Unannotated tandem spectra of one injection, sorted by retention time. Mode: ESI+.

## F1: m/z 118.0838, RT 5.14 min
118.0856   1.000;
102.0124   0.110;
100.0173   0.128

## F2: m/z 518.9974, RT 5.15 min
516.9744   0.264;
508.5276   0.264;
507.9974   0.222;
507.4885   1.000;
507.2902   0.211;
498.4911   0.646;
451.5039   0.319;
400.0133   0.190;
359.1885   0.232;
344.8289   0.211;
248.9124   0.222;
209.1492   0.229;
187.9400   0.240;
151.0721   0.259

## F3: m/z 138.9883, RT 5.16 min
138.9921   0.653;
120.9808   0.540;
102.9705   0.675;
84.9599   1.000

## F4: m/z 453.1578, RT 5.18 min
437.1884   0.942;
419.0358   0.713;
410.2652   0.770;
407.8506   0.763;
399.3483   0.697;
392.8576   0.804;
338.8770   1.000;
329.1889   0.804;
318.8831   0.705;
265.1017   0.722;
193.9500   0.770;
133.0945   0.811;
117.0905   0.754;
107.0876   0.738

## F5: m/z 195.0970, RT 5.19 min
195.0994   0.674;
178.9962   0.250;
176.9798   0.816;
175.9699   0.323;
167.0661   1.000;
158.9681   0.190;
149.0593   0.161;
107.0495   0.266;
95.0481   0.231

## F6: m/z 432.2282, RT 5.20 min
416.2191   0.111;
415.2077   1.000;
414.4044   0.100;
357.3450   0.153;
344.7955   0.107;
300.1091   0.091;
282.1376   0.103;
281.1364   0.501;
245.1531   0.089;
217.1069   0.114;
177.0849   0.120;
135.0817   0.284;
120.0868   0.154;
119.0844   0.729

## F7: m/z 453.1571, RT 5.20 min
451.2945   0.480;
440.8336   0.492;
437.1876   0.559;
428.8452   0.480;
362.9708   0.542;
330.3797   0.486;
329.8814   0.854;
311.8180   0.729;
293.8633   0.469;
271.9286   0.497;
239.1191   0.593;
193.0129   0.554;
191.1256   0.989;
147.0972   1.000

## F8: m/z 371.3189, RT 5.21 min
269.2662   0.161;
268.2620   1.000

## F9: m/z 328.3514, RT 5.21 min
225.9099   0.615;
147.1143   1.000;
102.0498   0.894

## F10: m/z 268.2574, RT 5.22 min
268.2610   1.000;
250.9337   0.059;
248.9862   0.070;
230.9281   0.109;
223.0631   0.091;
210.8783   0.082;
194.9089   0.077;
115.9576   0.110;
109.1030   0.132

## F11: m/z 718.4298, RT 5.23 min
718.4363   1.000;
716.4491   0.083;
715.9393   0.137;
605.0641   0.060;
574.8052   0.091;
525.3802   0.062;
391.3422   0.104;
352.8694   0.070;
330.2042   0.061;
279.8850   0.081;
271.1192   0.069;
131.1201   0.062;
117.0903   0.062;
103.0734   0.125

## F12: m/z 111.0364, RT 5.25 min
97.0285   1.000;
96.0098   0.248;
88.0219   0.311;
87.0063   0.642

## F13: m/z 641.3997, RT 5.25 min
586.2537   0.275;
413.9044   0.273;
383.0664   0.311;
178.1175   0.270;
177.1124   0.589;
175.0997   0.328;
151.0868   0.455;
147.1048   0.703;
133.0862   0.579;
131.1064   0.281;
117.0894   0.573;
104.0742   0.295;
103.0750   1.000;
87.0800   0.449

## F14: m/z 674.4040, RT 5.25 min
674.4122   1.000;
672.4412   0.102;
671.9325   0.248;
671.0548   0.110;
431.2554   0.093;
358.2998   0.106;
347.1814   0.093;
297.1873   0.084;
282.1662   0.091;
238.0101   0.087;
217.1207   0.090;
171.8431   0.083;
161.1147   0.115;
117.0926   0.095

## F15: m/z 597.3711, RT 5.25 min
567.7637   0.383;
533.3298   0.427;
505.2883   0.395;
497.8039   0.448;
459.3763   0.427;
436.8482   0.557;
420.8723   0.448;
415.8331   0.371;
377.2117   0.532;
191.1284   0.702;
158.9729   0.379;
147.1005   0.452;
117.0898   1.000;
103.0708   0.520

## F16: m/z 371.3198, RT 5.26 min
369.2974   0.065;
354.2289   0.024;
351.0292   0.022;
326.8877   0.031;
324.1163   0.031;
315.8479   0.037;
306.8588   0.027;
296.1832   0.025;
295.0726   0.027;
269.2642   0.205;
268.3241   0.026;
268.2631   1.000;
247.2022   0.023;
173.1283   0.022

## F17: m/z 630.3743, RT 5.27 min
627.9253   0.880;
607.1767   0.461;
599.7928   0.415;
597.3592   0.393;
504.7811   0.419;
409.8602   0.526;
342.2067   0.487;
338.9088   0.453;
335.1807   0.397;
289.2041   0.393;
163.1468   0.530;
147.1016   0.880;
133.0860   1.000;
117.0888   0.560

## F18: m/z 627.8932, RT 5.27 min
616.1406   0.880;
591.0740   0.664;
518.9467   0.672;
491.2787   0.672;
406.2543   0.821;
403.2299   0.724;
396.0688   0.940;
392.3534   1.000;
297.1990   0.649;
205.1093   0.873;
191.1267   0.649;
177.1122   0.620;
147.0979   0.657;
117.0913   0.620

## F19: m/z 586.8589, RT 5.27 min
586.8585   1.000;
584.3820   0.430;
583.8829   0.201;
566.7889   0.189;
516.1113   0.140;
476.8347   0.136;
419.8721   0.140;
388.8627   0.136;
239.1465   0.194;
221.1396   0.202;
205.1419   0.132;
177.1215   0.196;
117.0905   0.213;
103.0754   0.207

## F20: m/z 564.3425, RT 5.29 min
561.8672   0.918;
561.3298   0.940;
556.3137   0.724;
542.9661   0.791;
529.7899   0.672;
510.7885   1.000;
485.7884   0.717;
477.3197   0.724;
396.8648   0.895;
292.9143   0.717;
194.1250   0.895;
173.1089   0.903;
152.9816   0.649;
147.1042   0.948

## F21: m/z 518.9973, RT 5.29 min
517.3121   0.519;
511.2964   0.219;
507.9998   0.277;
507.5557   0.229;
507.4952   1.000;
498.5027   0.317;
456.8193   0.206;
440.8124   0.219;
433.5070   0.252;
355.2332   0.206;
230.1249   0.206;
177.1137   0.208;
103.0726   0.231;
101.0572   0.250

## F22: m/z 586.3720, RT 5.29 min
562.5015   0.586;
551.2967   0.633;
536.7703   0.651;
517.1346   0.657;
434.2493   0.829;
395.2398   0.574;
351.8632   0.639;
327.9311   0.551;
321.1768   0.823;
290.1624   0.604;
238.1491   0.580;
165.1009   0.574;
104.0793   0.556;
89.0584   1.000

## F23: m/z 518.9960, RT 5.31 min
517.3124   0.544;
515.3097   0.183;
510.9914   0.203;
509.3013   0.182;
507.4944   0.350;
498.4861   1.000;
433.9441   0.177;
233.0669   0.257;
191.1254   0.341;
184.0695   0.286;
133.0849   0.287;
118.0938   0.187;
117.0899   0.277;
103.0728   0.289

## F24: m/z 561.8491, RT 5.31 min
546.7753   0.687;
496.2834   0.733;
485.8592   1.000;
465.9670   0.893;
433.1817   0.954;
406.8808   0.793;
393.7850   0.786;
380.8478   0.801;
333.3441   0.786;
227.1257   0.961;
188.0979   0.748;
158.0885   0.771;
117.0913   0.801;
103.0835   0.863

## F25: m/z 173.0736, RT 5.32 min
158.0921   1.000;
153.9429   0.707;
132.9298   0.651;
132.0690   0.811

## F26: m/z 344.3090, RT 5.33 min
327.3108   0.104;
326.3014   0.197;
325.3900   0.102;
325.2646   0.102;
309.3003   0.425;
308.9051   0.079;
308.2936   1.000;
306.2731   0.129;
279.2930   0.132;
278.2824   0.131;
257.8692   0.113;
249.0579   0.086;
226.2220   0.077;
95.0877   0.169

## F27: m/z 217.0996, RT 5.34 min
217.1030   1.000;
172.9120   0.116

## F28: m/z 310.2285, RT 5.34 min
310.2330   1.000;
290.9009   0.137;
289.8623   0.089;
276.2508   0.069;
257.7250   0.025;
241.9257   0.208;
142.9368   0.100

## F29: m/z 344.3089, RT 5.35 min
344.3104   0.256;
342.3705   0.076;
327.3106   0.043;
326.3034   0.244;
309.2921   0.073;
308.2937   1.000;
306.2782   0.097;
290.2859   0.074;
279.2803   0.077;
278.2799   0.068;
276.2641   0.077;
242.2543   0.052;
241.0607   0.044;
225.2236   0.073

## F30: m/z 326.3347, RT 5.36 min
326.3389   1.000;
307.0776   0.030;
305.8775   0.033;
299.3694   0.029;
295.2365   0.039;
290.8948   0.041;
287.9108   0.039;
269.1141   0.047;
267.2680   0.043;
236.2021   0.033;
225.2216   0.029;
218.1914   0.044;
214.0475   0.028;
175.1326   0.042

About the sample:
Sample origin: Homo sapiens
Mass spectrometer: maXis
Extract: ethanol-water 1:1
Method: C18 reverse phase, ESI positive, maXis
Clinical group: healthy
Material: facial skin swab
Project: Shiseido skin samples
